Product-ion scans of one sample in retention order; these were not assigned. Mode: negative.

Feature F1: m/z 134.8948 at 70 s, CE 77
53.9477 1
99.9259 11
121.9347 1
134.8949 100

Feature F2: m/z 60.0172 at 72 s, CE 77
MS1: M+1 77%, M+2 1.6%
59.9855 1
60.0173 100

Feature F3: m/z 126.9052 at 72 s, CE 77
77.1435 5
98.0470 5
126.9054 100

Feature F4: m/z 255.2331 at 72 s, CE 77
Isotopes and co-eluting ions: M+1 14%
99.9650 1
255.2331 100

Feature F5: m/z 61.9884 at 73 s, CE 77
45.9935 7
61.9885 100

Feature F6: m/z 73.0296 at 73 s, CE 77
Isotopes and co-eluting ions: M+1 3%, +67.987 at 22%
73.0296 100

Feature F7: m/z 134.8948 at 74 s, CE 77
88.8863 1
99.9261 13
122.1179 1
123.8481 2
134.8949 100

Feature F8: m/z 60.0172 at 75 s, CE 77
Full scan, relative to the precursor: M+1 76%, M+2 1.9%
60.0173 100

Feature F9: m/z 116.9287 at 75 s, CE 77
99.9260 35
116.9288 100

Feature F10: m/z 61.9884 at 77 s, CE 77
45.9935 6
61.9885 100

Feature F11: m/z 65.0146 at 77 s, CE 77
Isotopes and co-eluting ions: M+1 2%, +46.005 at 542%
64.0067 4
65.0146 100

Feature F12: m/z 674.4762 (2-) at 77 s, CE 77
140.0123 8
196.0386 5
227.2015 27
239.2010 15
241.2173 36
253.2172 100
255.2331 17
267.2331 67

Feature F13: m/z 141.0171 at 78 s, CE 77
59.0139 100

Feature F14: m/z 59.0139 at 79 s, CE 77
59.0140 100

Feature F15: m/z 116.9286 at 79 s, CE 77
90.0098 2
99.9260 35
116.9287 100

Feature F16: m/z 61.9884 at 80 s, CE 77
45.9935 7
61.9884 100

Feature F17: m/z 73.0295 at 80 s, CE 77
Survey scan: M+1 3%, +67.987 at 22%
72.9932 2
73.0296 100

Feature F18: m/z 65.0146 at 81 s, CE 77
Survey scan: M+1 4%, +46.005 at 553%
64.0068 2
65.0147 100

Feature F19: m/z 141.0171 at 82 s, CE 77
59.0139 100

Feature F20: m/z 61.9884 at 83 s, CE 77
45.9935 7
61.9885 100

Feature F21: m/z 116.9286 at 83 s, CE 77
90.0099 6
99.9260 37
116.9288 100

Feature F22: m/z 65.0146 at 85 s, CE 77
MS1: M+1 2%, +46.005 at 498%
64.0067 2
65.0146 100

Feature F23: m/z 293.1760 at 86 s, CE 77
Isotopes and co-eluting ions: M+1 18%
71.0139 6
192.1158 7
220.1470 49
221.1548 100
236.1056 72

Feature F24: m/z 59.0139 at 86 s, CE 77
59.0140 100

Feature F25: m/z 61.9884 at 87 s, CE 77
45.9935 6
61.9885 100

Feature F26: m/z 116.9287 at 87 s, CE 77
90.0101 4
99.9260 37
116.9287 100

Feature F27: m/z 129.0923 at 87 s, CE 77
73.0296 6
129.0924 100

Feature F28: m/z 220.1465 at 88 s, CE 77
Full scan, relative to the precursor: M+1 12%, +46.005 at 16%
132.1532 2
177.1028 2
205.1237 21
220.1471 100

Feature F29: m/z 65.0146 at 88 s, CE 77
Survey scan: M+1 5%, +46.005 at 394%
64.0068 5
65.0146 100

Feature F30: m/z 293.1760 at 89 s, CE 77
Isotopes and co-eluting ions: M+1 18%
71.0139 7
192.1160 5
220.1471 50
221.1549 100
236.1057 69

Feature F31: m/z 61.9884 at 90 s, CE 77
45.9935 7
61.9884 100

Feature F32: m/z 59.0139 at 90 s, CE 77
41.0766 38
59.0139 100

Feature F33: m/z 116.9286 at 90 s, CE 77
90.0101 4
99.9260 37
116.9287 100

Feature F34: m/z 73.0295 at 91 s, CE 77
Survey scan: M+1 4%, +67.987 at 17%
72.9934 3
73.0296 100

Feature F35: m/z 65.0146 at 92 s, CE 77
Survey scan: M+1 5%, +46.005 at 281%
64.0068 3
65.0146 100

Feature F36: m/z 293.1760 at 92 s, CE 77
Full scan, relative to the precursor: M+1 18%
71.0140 7
96.9603 5
192.1157 6
220.1471 52
221.1550 100
236.1057 78
293.1785 6

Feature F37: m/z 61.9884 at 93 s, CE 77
45.9935 7
61.9885 100

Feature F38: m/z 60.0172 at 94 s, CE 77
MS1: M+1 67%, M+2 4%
59.9855 1
60.0173 100

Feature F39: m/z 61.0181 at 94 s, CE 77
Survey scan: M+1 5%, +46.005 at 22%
53.0234 1
61.0182 100

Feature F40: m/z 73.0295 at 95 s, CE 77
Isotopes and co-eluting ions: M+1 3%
72.9932 3
73.0296 100

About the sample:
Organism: Escherichia coli
MS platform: Thermo Orbitrap Exploris 240
Time: 2 h
Strain: clinical isolate
Material: bacterial cell pellet
Treatment: untreated growth control
Sample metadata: timepoint: 2h; sample source: E coli bacteria medium supernatant
Study: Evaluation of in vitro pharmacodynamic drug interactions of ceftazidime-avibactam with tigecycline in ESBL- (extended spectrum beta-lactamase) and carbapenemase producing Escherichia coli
